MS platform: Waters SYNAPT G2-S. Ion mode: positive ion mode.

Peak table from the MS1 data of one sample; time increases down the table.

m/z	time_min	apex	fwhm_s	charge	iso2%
474.459	4.72	3.6e2	27	-	-
144.100	4.72	3.2e2	21	-	-
360.333	4.74	2.9e2	28	-	-
512.408	4.76	3.4e2	24	-	-
429.309	4.78	2.9e2	14	-	-
418.238	4.79	3.6e2	10	-	-
295.171	4.79	3.0e2	36	-	-
591.378	4.79	2.8e2	26	-	-
836.235	4.81	5.4e2	13	-	-
352.122	4.81	4.6e2	9	-	-
332.179	4.81	3.8e2	8	-	-
533.338	4.81	3.3e2	34	-	-
613.174	4.81	2.9e2	47	-	-
530.514	4.83	2.8e2	11	-	-
247.162	4.84	4.8e2	9	-	-
186.056	4.84	2.8e2	10	-	-
429.234	4.87	3.0e2	19	-	-
272.091	4.87	2.8e2	9	-	-
460.469	4.89	3.8e2	14	-	-
240.228	4.89	2.8e2	24	-	-
665.416	4.91	3.2e2	27	-	-
360.122	4.91	3.0e2	20	-	-
802.234	4.92	4.6e2	30	-	-
341.016	4.92	3.4e2	11	-	-
136.939	4.92	3.3e2	16	-	-
172.092	4.92	3.2e2	27	-	-
154.084	4.94	5.2e2	42	-	-
230.136	4.96	3.5e2	9	-	-
305.153	4.96	3.3e2	32	-	-
429.084	4.96	3.3e2	24	-	-
639.268	4.96	2.8e2	18	-	-
407.178	4.98	3.8e2	23	-	-
233.074	4.98	3.3e2	6	-	-
443.329	4.98	3.3e2	4	-	-
311.166	4.99	3.4e2	10	-	-
403.097	4.99	3.3e2	35	-	-
181.168	4.99	3.0e2	50	-	-
763.214	5.01	2.9e2	19	-	-
266.116	5.01	2.9e2	29	-	-
124.963	5.01	2.9e2	32	-	-
409.177	5.03	3.4e2	6	-	-
327.376	5.03	3.2e2	25	-	-
303.061	5.03	2.9e2	8	-	-
472.445	5.04	5.2e2	21	-	-
132.099	5.04	2.9e2	8	-	-
157.973	5.06	3.4e2	23	-	-
663.442	5.06	2.9e2	17	-	-
542.556	5.08	3.5e2	13	-	-
139.121	5.10	4.1e2	18	-	-
411.134	5.10	2.9e2	12	-	-
194.117	5.11	4.2e2	9	-	-
706.121	5.11	3.9e2	16	-	-
528.189	5.11	3.0e2	17	-	-
799.226	5.14	5.3e2	9	-	-
544.163	5.14	4.3e2	11	-	-
419.121	5.14	3.3e2	8	-	-
837.232	5.14	3.2e2	19	-	-
284.992	5.14	3.1e2	31	-	-
580.289	5.14	2.8e2	21	-	-
186.992	5.14	2.7e2	23	-	-
395.161	5.16	3.1e2	11	-	-
209.151	5.18	4.0e2	32	-	-
612.180	5.18	3.9e2	11	-	-
440.169	5.21	3.6e2	3	-	-
230.138	5.21	3.3e2	33	-	-
665.571	5.23	3.4e2	18	-	-
346.341	5.23	2.8e2	38	-	-
281.046	5.24	4.3e2	9	-	-
705.128	5.26	5.3e2	6	-	-
570.587	5.28	4.8e2	16	-	-
688.193	5.28	4.2e2	6	-	-
276.104	5.30	2.9e2	7	-	-
278.097	5.30	2.8e2	19	-	-
445.288	5.30	2.7e2	17	-	-
544.164	5.33	3.1e2	21	-	-
228.103	5.33	2.8e2	8	-	-
261.074	5.35	3.5e2	12	-	-
311.165	5.35	3.5e2	10	-	-
332.111	5.35	3.3e2	22	-	-
181.167	5.36	2.8e2	40	-	-
349.325	5.36	2.8e2	22	-	-
706.124	5.38	3.6e2	35	-	-
144.926	5.41	5.8e2	30	-	-
782.142	5.41	4.1e2	25	1	-
376.094	5.41	4.1e2	20	-	-
707.119	5.41	3.8e2	26	-	-
166.106	5.41	3.2e2	6	-	-
355.060	5.41	2.9e2	8	-	-
332.184	5.43	4.8e2	13	-	-
360.121	5.43	4.6e2	21	-	-
413.260	5.43	3.5e2	34	-	-
577.360	5.43	3.4e2	63	-	-
281.049	5.44	4.1e2	15	-	-
474.459	5.44	3.9e2	37	-	-
375.209	5.44	3.4e2	9	-	-
837.233	5.46	4.0e2	6	-	-
457.153	5.46	3.4e2	34	-	-
802.239	5.48	4.6e2	28	-	-
346.198	5.48	3.8e2	11	-	-
308.182	5.48	3.6e2	10	-	-
